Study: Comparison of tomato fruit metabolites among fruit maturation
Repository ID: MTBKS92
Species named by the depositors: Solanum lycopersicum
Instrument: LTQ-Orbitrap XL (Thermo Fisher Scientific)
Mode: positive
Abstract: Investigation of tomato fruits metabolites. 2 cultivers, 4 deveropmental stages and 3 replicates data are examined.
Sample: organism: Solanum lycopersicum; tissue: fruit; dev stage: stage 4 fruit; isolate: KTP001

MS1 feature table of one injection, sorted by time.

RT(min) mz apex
26.12 289.092 6.5e4
26.12 392.287 6.3e4
26.12 271.081 4.3e4
26.12 569.242 3.5e4
26.12 324.202 3.5e4
26.15 560.237 1.8e5
26.15 900.495 1.1e5
26.15 199.180 8.7e4
26.15 575.254 6.3e4
26.15 555.260 5.1e4
26.15 578.144 4.9e4
26.15 122.399 4.9e4
26.15 641.271 3.7e4
26.15 578.126 3.7e4
26.15 578.243 3.6e4
26.17 577.865 4.2e4
26.17 1085.573 3.9e4
26.17 636.411 3.8e4
26.20 578.178 4.1e4
26.20 198.498 4.1e4
26.24 381.035 9.9e4
26.24 124.039 5.6e4
26.24 279.159 4.2e4
26.24 262.165 3.6e4
26.27 271.154 5.2e4
26.27 179.107 4.8e4
26.27 578.050 4.1e4
26.27 578.061 3.5e4
26.34 696.192 2.2e5
26.34 499.123 1.6e5
26.34 679.166 1.5e5
26.34 517.134 4.3e4
26.37 577.927 3.6e4
26.41 577.857 3.9e4
26.44 685.307 6.2e4
26.47 577.900 4.2e4
26.50 327.070 5.9e4
26.50 578.036 3.4e4
26.53 577.831 3.6e4
26.56 127.039 2.6e5
26.56 275.200 7.3e4
26.56 577.873 4.5e4
26.59 523.254 8.8e4
26.62 327.043 6.1e4
26.66 216.196 7.3e4
26.66 235.185 6.6e4
26.66 235.175 5.1e4
26.69 273.076 1.2e5
26.69 288.181 4.1e4
26.69 235.174 3.8e4
26.72 199.296 7.8e4
26.75 807.345 2.3e5
26.78 350.217 4.3e4
26.87 903.495 9.9e4
26.90 199.298 7.3e4
26.93 327.047 4.6e4
26.93 578.124 3.8e4
26.96 108.044 5.1e4
27.02 826.370 3.7e4
27.06 199.301 6.7e4
27.06 364.233 5.1e4
27.09 577.951 4.4e4
27.12 577.980 3.4e4
27.21 645.292 1.3e5
27.24 807.345 2.0e5
27.27 235.175 5.1e4
27.27 318.227 3.9e4
27.30 199.302 6.4e4
27.37 303.086 1.0e5
27.37 199.305 7.5e4
27.37 327.062 6.0e4
27.37 327.065 4.6e4
27.37 578.213 3.9e4
27.39 523.254 1.6e5
27.39 578.156 3.4e4
27.42 275.201 1.2e5
27.42 541.264 1.2e5
27.42 558.291 6.6e4
27.42 578.076 3.4e4
27.45 578.056 4.6e4
27.48 327.055 5.7e4
27.48 578.109 3.5e4
27.50 596.328 4.2e4
27.50 578.144 4.0e4
27.53 190.055 4.8e4
27.53 190.058 4.2e4
27.53 190.041 3.6e4
27.56 273.060 8.6e4
27.56 273.049 4.1e4
27.56 578.166 4.0e4
27.56 578.135 4.0e4
27.56 190.069 4.0e4
27.56 190.063 3.9e4
27.56 190.050 3.8e4
27.56 190.075 3.6e4
27.58 357.028 5.9e4
27.58 753.406 4.1e4
27.58 327.070 3.8e4
27.61 368.022 1.4e5
27.61 569.102 8.9e4
27.63 273.081 1.4e5
27.63 273.090 1.1e5
27.63 273.063 1.1e5
27.63 153.018 8.0e4
27.63 147.044 5.5e4
27.63 273.052 5.1e4
27.63 176.528 3.9e4
27.63 578.334 3.4e4
27.66 199.300 7.3e4
27.66 181.122 7.3e4
27.66 273.066 6.8e4
27.66 273.055 5.3e4
27.66 190.056 4.5e4
27.66 190.048 4.3e4
27.66 190.064 4.3e4
27.66 190.061 4.2e4
27.66 190.072 3.9e4
27.66 190.039 3.7e4
27.66 119.107 3.6e4
27.66 185.534 3.6e4
27.68 273.071 2.1e5
27.71 578.019 3.6e4
27.71 592.421 3.4e4
27.73 578.045 3.9e4
27.73 578.088 3.8e4
27.73 190.076 3.7e4
27.79 327.088 6.1e4
27.82 127.039 2.0e5
27.82 578.058 4.6e4
27.84 327.082 3.9e4
27.87 152.071 3.5e4
27.96 577.963 3.6e4
28.06 199.302 7.4e4
28.06 235.184 6.6e4
28.06 577.941 3.7e4
28.09 327.106 7.3e4
28.15 390.249 4.6e4
28.15 420.223 4.4e4
28.25 327.086 4.5e4
28.25 602.311 3.8e4
28.28 327.093 6.7e4
28.28 577.878 5.3e4
28.28 151.097 3.7e4
28.31 195.088 2.7e5
28.31 408.259 3.5e4
28.34 235.176 5.0e4
28.37 577.775 4.1e4
28.40 214.180 1.0e5
28.40 577.611 4.7e4
28.46 596.328 5.1e4
28.49 199.300 5.2e4
28.59 578.058 4.1e4
28.59 327.079 3.7e4
28.65 918.505 3.9e4
28.65 348.202 3.7e4
28.65 578.180 3.5e4
28.65 578.171 3.5e4
28.71 327.101 5.8e4
28.71 235.176 5.3e4
28.71 577.882 4.4e4
28.71 578.074 3.4e4
28.84 327.092 5.0e4
28.93 327.079 5.3e4
28.96 132.004 5.8e4
28.96 577.927 4.2e4
28.99 577.938 3.6e4
29.02 327.065 5.0e4
29.02 577.715 3.5e4
29.08 577.759 5.3e4
29.11 246.152 1.5e5
29.11 327.071 6.8e4
29.14 199.302 6.8e4
29.18 434.202 3.7e4
29.27 235.175 4.1e4
29.33 327.076 5.6e4
29.33 269.175 3.7e4
29.33 577.843 3.4e4
29.36 290.196 4.3e4
29.36 578.001 3.4e4
29.42 352.233 4.9e4
29.48 577.915 6.0e4
29.48 577.872 5.3e4
29.48 577.969 4.8e4
29.51 578.104 3.7e4
29.57 578.025 3.8e4
29.60 327.079 6.5e4
29.60 982.486 6.0e4
29.60 577.926 3.9e4
29.60 235.175 3.6e4
29.60 577.854 3.5e4
29.67 577.827 5.4e4
29.67 289.248 4.3e4
29.67 577.816 4.2e4
29.70 235.184 6.4e4
29.70 376.233 5.0e4
29.70 577.667 4.5e4
29.70 577.636 3.5e4
29.73 811.418 8.2e4
29.73 327.087 6.8e4
29.76 145.050 2.3e5
29.79 199.303 7.9e4
29.79 235.176 5.3e4
29.79 577.510 5.3e4
29.79 818.413 4.9e4
29.79 1102.700 3.6e4
29.82 765.950 2.8e5
29.82 776.954 1.7e5
29.82 765.149 1.4e5
29.82 766.150 1.2e5
29.82 777.355 1.2e5
29.82 776.754 1.2e5
29.82 742.733 1.1e5
29.82 777.154 1.0e5
29.82 742.933 8.2e4
29.82 776.553 8.0e4
29.82 956.435 7.9e4
29.82 834.376 6.5e4
29.82 743.333 6.3e4
29.82 743.134 6.1e4
29.82 785.759 5.6e4
29.82 101.060 5.3e4
29.82 956.185 5.0e4
29.82 811.919 4.4e4
29.82 834.577 4.1e4
29.82 577.623 3.5e4
29.85 577.659 3.7e4
29.88 199.305 8.8e4
29.88 139.075 6.0e4
29.88 577.725 4.8e4
29.91 239.164 3.6e4
29.94 113.060 5.9e4
29.94 577.801 5.3e4
29.94 577.642 3.7e4
30.00 235.186 4.5e4
30.00 302.196 4.0e4
30.04 158.154 5.3e4
30.07 235.176 4.9e4
30.10 327.092 7.6e4
30.10 577.605 3.7e4
30.22 173.154 1.3e5
30.22 115.112 6.5e4
30.22 327.086 4.2e4
30.22 577.774 4.2e4
30.25 294.264 2.6e5
30.25 266.233 1.3e5
30.25 271.188 3.6e4
30.37 199.302 6.5e4
30.37 577.984 3.9e4
30.40 327.097 6.0e4
30.43 332.207 4.8e4
30.43 577.951 3.6e4
30.46 577.894 5.1e4
30.46 327.111 4.2e4
30.46 577.865 3.7e4
30.49 139.075 4.7e4
30.49 235.175 4.4e4
30.52 195.088 2.6e5
30.52 577.701 4.0e4
30.58 841.329 5.2e4
30.71 149.023 4.0e4
30.74 327.076 7.0e4
30.74 309.254 4.1e4
30.74 267.159 4.0e4
30.77 327.072 7.1e4
30.80 577.844 3.6e4
30.86 199.305 8.1e4
30.86 577.941 3.6e4
31.01 577.616 4.8e4
31.04 122.096 1.8e5
31.04 577.835 3.8e4
31.11 327.087 6.1e4
31.11 577.680 4.0e4
31.11 577.754 3.7e4
31.14 327.092 5.7e4
31.14 235.188 4.3e4
31.14 577.931 4.3e4
31.17 255.159 5.6e4
31.20 246.170 3.6e4
31.32 127.039 1.8e5
31.32 327.098 5.7e4
31.32 179.107 4.3e4
31.35 195.123 4.4e4
31.35 577.692 4.1e4
31.38 123.080 1.4e5
31.38 327.078 8.2e4
31.38 577.675 7.1e4
31.38 577.765 5.9e4
31.38 109.101 4.8e4
31.38 190.066 3.4e4
31.41 199.298 5.4e4
31.41 577.705 5.2e4
31.41 577.790 4.7e4
31.41 641.271 3.7e4
31.44 1092.737 1.7e5
31.44 199.301 9.5e4
31.44 818.413 7.9e4
31.44 577.780 3.9e4
31.44 577.622 3.9e4
31.47 611.287 1.1e5
31.47 578.056 4.7e4
31.50 577.892 6.2e4
31.50 577.826 5.1e4
31.50 577.845 5.1e4
31.50 327.116 4.2e4
31.50 190.058 3.9e4
31.50 577.908 3.8e4
31.50 190.053 3.7e4
31.50 190.067 3.6e4
31.50 794.029 3.5e4
31.50 190.044 3.4e4
31.53 199.303 1.1e5
31.53 811.919 4.0e4
31.53 198.503 3.9e4
31.53 207.159 3.5e4
31.56 195.088 2.7e5
31.56 235.177 6.6e4
31.56 577.859 5.2e4
31.62 1107.742 6.4e4
31.62 1107.493 4.1e4
31.69 199.305 8.3e4
31.69 171.102 4.8e4
31.72 327.119 6.4e4
31.72 577.642 5.5e4
31.72 577.476 4.8e4
31.72 195.138 3.7e4
31.72 577.557 3.6e4
31.81 577.495 3.6e4
31.81 577.451 3.5e4
31.81 577.429 3.4e4
31.84 327.091 5.4e4
31.84 577.568 4.1e4
31.87 127.039 1.7e5
31.90 110.060 7.0e4
31.90 102.128 6.0e4
31.90 577.750 3.9e4
31.93 577.844 3.6e4
31.93 327.077 3.5e4
31.97 288.180 4.0e4
32.00 578.032 4.1e4
32.06 577.979 3.4e4
32.09 125.986 9.2e4
32.09 195.123 3.6e4
32.12 235.184 7.1e4
32.12 199.306 7.1e4
32.12 577.814 3.9e4
32.12 374.254 3.6e4
32.25 195.088 2.2e5
32.25 577.797 3.6e4
32.28 235.174 4.0e4
32.31 327.082 5.4e4
32.34 235.176 5.8e4
32.40 199.306 5.9e4
32.46 327.088 5.6e4
32.49 577.918 3.4e4
32.52 577.736 3.8e4
32.59 350.217 3.4e4
32.62 352.233 4.2e4
32.62 578.014 3.9e4
32.65 199.308 6.9e4
32.65 577.867 5.6e4
32.71 346.222 6.3e4
32.71 318.191 5.7e4
32.74 332.207 5.5e4
32.77 235.186 6.1e4
32.80 211.169 4.2e4
32.83 577.877 3.8e4
32.86 193.159 4.1e4
32.89 175.148 4.3e4
32.92 273.254 7.6e4
32.92 137.096 5.4e4
32.95 577.933 5.2e4
32.95 235.174 3.8e4
32.95 348.238 3.6e4
33.01 199.309 6.4e4
33.07 195.088 2.5e5
33.07 127.039 1.9e5
33.07 577.664 3.7e4
33.10 199.312 6.2e4
33.13 327.115 4.6e4
33.23 625.255 1.4e5
33.23 327.107 5.3e4
33.23 577.953 4.2e4
33.41 578.019 3.5e4
33.45 199.310 6.0e4
33.48 577.888 3.5e4
33.51 235.175 4.9e4
33.54 577.740 3.9e4
33.57 577.821 3.6e4
33.57 577.711 3.6e4
33.60 577.921 3.6e4
33.73 327.099 5.0e4
33.73 295.274 3.9e4
33.73 577.723 3.5e4
33.76 199.312 6.7e4
33.79 577.592 3.7e4
33.85 625.255 5.4e4
33.91 577.694 4.2e4
33.98 235.176 9.9e4
33.98 327.108 6.3e4
33.98 235.185 5.9e4
